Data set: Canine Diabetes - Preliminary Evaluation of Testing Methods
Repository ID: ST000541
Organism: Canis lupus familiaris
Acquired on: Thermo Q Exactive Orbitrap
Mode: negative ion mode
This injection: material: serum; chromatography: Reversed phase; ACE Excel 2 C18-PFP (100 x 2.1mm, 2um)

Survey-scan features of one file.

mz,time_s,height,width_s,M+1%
257.0127,512,1.5e5,4,-
347.1346,512,1.5e5,2,18
119.9470,513,1.0e5,8,-
107.0501,513,1.8e5,2,8
195.0638,513,5.2e5,2,9
257.0340,513,1.4e5,2,9
263.0511,513,8.0e4,2,-
175.0974,514,1.3e5,9,9
203.0924,514,1.1e5,2,11
92.0250,515,1.4e5,9,-
129.9758,515,1.0e5,12,-
249.0880,516,4.8e5,2,13
336.0725,516,8.8e4,2,17
512.2684,517,1.1e5,2,33
250.1085,518,9.2e4,2,15
277.0328,518,8.6e4,2,15
361.2231,518,2.2e5,2,21
674.3213,518,1.0e5,2,41
316.9648,519,9.3e4,3,12
244.9655,519,8.8e4,3,-
322.9816,519,8.8e4,4,13
254.9944,519,3.4e5,4,8
129.0558,519,2.5e5,3,9
107.0494,519,1.6e5,4,9
255.0848,519,8.7e4,3,-
514.2841,519,8.5e4,2,32
248.0960,520,2.1e5,2,13
164.9570,520,1.2e5,104,-
304.9138,521,1.5e5,103,-
541.2652,521,1.4e5,2,39
425.2179,521,1.4e5,2,25
297.0977,521,8.2e4,2,21
92.0250,521,1.4e5,8,-
244.1188,522,1.5e5,2,12
361.2231,523,5.5e5,3,21
185.0819,523,1.7e5,2,10
103.0398,523,8.3e4,89,-
190.0509,523,7.9e4,2,-
217.1079,523,1.5e5,2,13
301.0304,523,1.9e5,2,9
119.0502,523,1.6e5,2,-
250.0332,523,1.2e5,2,11
147.0452,524,4.1e5,2,8
295.0134,524,3.4e5,2,13
223.0141,524,3.2e5,2,11
248.0960,524,2.6e5,2,17
353.1006,524,1.3e5,1,23
363.0008,524,9.2e4,2,-
82.9714,524,8.8e4,191,-
389.0675,524,1.9e5,2,-
209.0456,525,1.0e5,2,-
258.9811,525,3.0e5,3,9
286.0004,525,1.3e5,3,-
403.0523,525,1.1e5,2,25
79.9564,525,2.4e5,1,-
336.9973,525,2.3e5,3,11
425.0346,525,2.0e5,2,19
96.9593,525,3.9e5,3,-
330.9804,525,3.7e5,3,12
186.1134,525,1.4e5,2,-
228.9937,525,8.9e4,21,-
182.9885,526,3.2e5,22,-
429.2122,526,1.2e5,4,28
93.0074,526,9.8e4,88,-
398.9676,526,9.2e4,3,10
260.9781,526,1.1e5,3,-
274.0695,526,4.2e5,2,12
530.2791,526,2.4e5,2,31
336.0398,526,1.1e5,2,20
264.0404,526,8.0e4,2,-
92.0066,527,2.3e5,84,-
366.9714,528,1.0e5,4,-
317.1137,528,2.2e5,2,16
360.9548,528,1.3e5,3,12
288.9553,528,1.0e5,3,13
298.9841,528,4.0e5,4,11
233.9952,528,1.0e5,4,-
164.9272,529,5.7e5,104,-
158.9786,529,1.9e5,105,-
242.9433,529,6.1e5,104,-
216.0699,530,3.1e5,2,11
93.0075,530,8.8e4,7,-
192.0665,531,9.9e4,2,11
92.0250,531,1.4e5,10,6
394.1537,531,1.0e5,2,15
217.0177,531,1.4e5,3,11
200.1291,531,1.3e5,2,10
207.0121,532,1.4e5,4,13
299.0647,532,5.0e5,2,14
361.0354,532,1.3e5,2,18
267.0541,532,1.2e5,2,16
201.1132,532,9.6e4,3,-
289.0360,532,9.5e4,2,14
203.0019,532,9.5e4,4,-
374.1276,532,8.4e4,2,-
159.1026,533,2.4e5,2,10
135.0452,533,1.1e5,2,-
261.1341,533,3.6e5,2,14
280.9930,533,1.3e5,2,11
275.1034,533,1.5e5,2,19
